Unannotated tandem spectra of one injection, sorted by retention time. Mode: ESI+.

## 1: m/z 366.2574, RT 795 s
strong (>30%): 107.0897 164.1376 196.0050 214.9157 266.7526 286.7072 303.9147 305.2094 306.8866 309.9289 314.8963 324.1827 328.9028 345.8849

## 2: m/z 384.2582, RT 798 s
strong (>30%): 121.1199 138.0353 175.9757 200.9596 214.9197 232.9273 239.9470 264.2702 317.1698 328.1873 338.2037 344.8730 348.3856 370.2349

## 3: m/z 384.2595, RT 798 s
strong (>30%): 136.9322 173.1535 201.1825 214.0212 225.9574 232.9282 264.2666 284.9413 296.2072 299.8468 312.8977 314.2043 328.1910 347.8662

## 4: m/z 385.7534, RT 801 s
strong (>30%): 95.0420 177.9948 207.9415 209.9638 214.8090 214.9147 227.9740 264.2654 265.2725 314.2046 348.8391 363.2461 364.9091 374.7382

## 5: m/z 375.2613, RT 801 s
strong (>30%): 154.9416 193.9884 207.2108 220.1620 264.2680 265.2754 285.0524 289.0727 302.7956 303.9180 322.9053 336.8631 356.2558 367.2449

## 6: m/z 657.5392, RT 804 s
strong (>30%): 518.4922 603.3099
medium (5-30%): 245.2219 265.2959 429.2318 478.8159 495.0096 495.4699 516.3021 518.5462 538.8184 555.7220 571.7399 602.7531

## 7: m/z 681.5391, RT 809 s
strong (>30%): 121.1069 163.1477 201.1601 241.1967 253.0743 502.6944 521.5178 523.5195 533.7881 539.7787 542.4949 543.4923 543.5315 548.1797

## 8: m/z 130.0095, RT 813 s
strong (>30%): 110.9542 116.9302
weak (<5%): 116.6701

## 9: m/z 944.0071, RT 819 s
strong (>30%): 621.7986 714.6965 736.6262 754.8970 784.6616 797.6180 815.6888 817.6497 818.1731 827.0779 833.5944 837.6133 865.7115 883.8121

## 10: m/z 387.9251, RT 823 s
strong (>30%): 121.0195 193.0932 213.9298 233.8952 245.0736 274.9125 293.3461 300.8884 318.9115 320.8823 328.8813 336.8196 336.9164 346.8856

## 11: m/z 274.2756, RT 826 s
strong (>30%): 198.9276 216.9371 234.9501
medium (5-30%): 105.0453 134.9444 154.9858 168.9165 178.9180 229.9754 239.9166 246.9077 252.9598 260.9243 261.9116

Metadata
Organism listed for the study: Bryozoan and Tunicates
MS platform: maXis
Preparation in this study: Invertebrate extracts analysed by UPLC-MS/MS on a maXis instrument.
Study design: Extracts of bryozoan and tunicate invertebrates from a reef were profiled by UPLC-MS/MS for molecular networking.
Material: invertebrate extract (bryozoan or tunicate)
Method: UPLC-MS/MS, maXis
Study: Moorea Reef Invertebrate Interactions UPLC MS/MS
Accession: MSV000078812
